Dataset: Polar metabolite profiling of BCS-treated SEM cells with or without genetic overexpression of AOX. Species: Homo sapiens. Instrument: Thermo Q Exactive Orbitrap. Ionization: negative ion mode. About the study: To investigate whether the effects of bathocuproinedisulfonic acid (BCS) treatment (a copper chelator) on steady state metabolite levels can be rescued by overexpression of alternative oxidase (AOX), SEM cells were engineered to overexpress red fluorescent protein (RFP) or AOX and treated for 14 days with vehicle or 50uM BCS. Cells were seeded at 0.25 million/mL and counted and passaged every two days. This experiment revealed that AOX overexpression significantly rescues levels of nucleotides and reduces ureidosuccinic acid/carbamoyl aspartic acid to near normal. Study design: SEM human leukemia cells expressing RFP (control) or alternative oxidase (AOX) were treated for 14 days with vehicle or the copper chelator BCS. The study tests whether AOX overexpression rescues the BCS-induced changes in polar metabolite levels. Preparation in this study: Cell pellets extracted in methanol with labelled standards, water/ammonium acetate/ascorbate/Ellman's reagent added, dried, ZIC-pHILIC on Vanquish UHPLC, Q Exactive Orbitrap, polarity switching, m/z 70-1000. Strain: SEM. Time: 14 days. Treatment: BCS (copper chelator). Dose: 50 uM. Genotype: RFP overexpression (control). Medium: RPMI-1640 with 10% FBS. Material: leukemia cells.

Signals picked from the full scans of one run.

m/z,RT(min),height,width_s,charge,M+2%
112.988,12.61,2.1e5,6,-,-
112.012,12.61,7.3e4,17,-,-
163.025,12.61,7.3e4,17,-,-
249.170,12.61,6.0e4,8,-,-
116.983,12.63,4.7e5,6,-,-
319.031,12.63,3.1e5,12,1,-
339.057,12.63,9.5e4,12,1,-
348.043,12.63,7.2e4,10,-,-
351.057,12.65,9.4e4,11,-,-
461.057,12.66,9.6e4,14,1,-
166.015,12.66,7.9e4,324,-,-
133.014,12.66,6.3e4,132,-,-
184.961,12.68,6.4e4,54,-,-
410.913,12.68,5.9e4,25,-,-
388.945,12.71,1.7e5,32,-,-
178.992,12.71,7.1e4,219,-,-
199.098,12.71,6.4e4,324,-,-
503.981,12.75,1.5e5,21,-,-
516.965,12.75,1.1e5,17,1,13
96.977,12.76,9.2e4,329,-,-
422.088,12.76,7.1e4,10,1,-
126.028,12.84,6.4e4,25,-,-
161.036,12.84,6.2e4,177,-,-
112.988,12.86,2.3e5,8,-,-
125.024,12.89,8.8e5,19,-,-
169.014,12.89,1.8e5,25,-,-
76.970,12.92,2.4e5,174,-,-
97.029,12.92,1.9e5,28,-,-
142.027,12.92,1.0e5,25,-,-
356.026,12.92,7.2e4,15,-,-
219.986,12.92,6.8e4,22,-,-
126.020,12.92,5.9e4,133,-,-
427.054,12.94,1.2e5,22,-,-
337.041,12.94,9.8e4,11,-,-
173.028,12.94,9.7e4,25,-,-
312.036,12.96,7.4e4,14,-,-
392.047,12.97,6.1e5,22,1,4
421.872,13.04,3.8e5,20,1,43
419.871,13.04,2.9e5,19,-,-
156.895,13.04,2.1e5,29,-,-
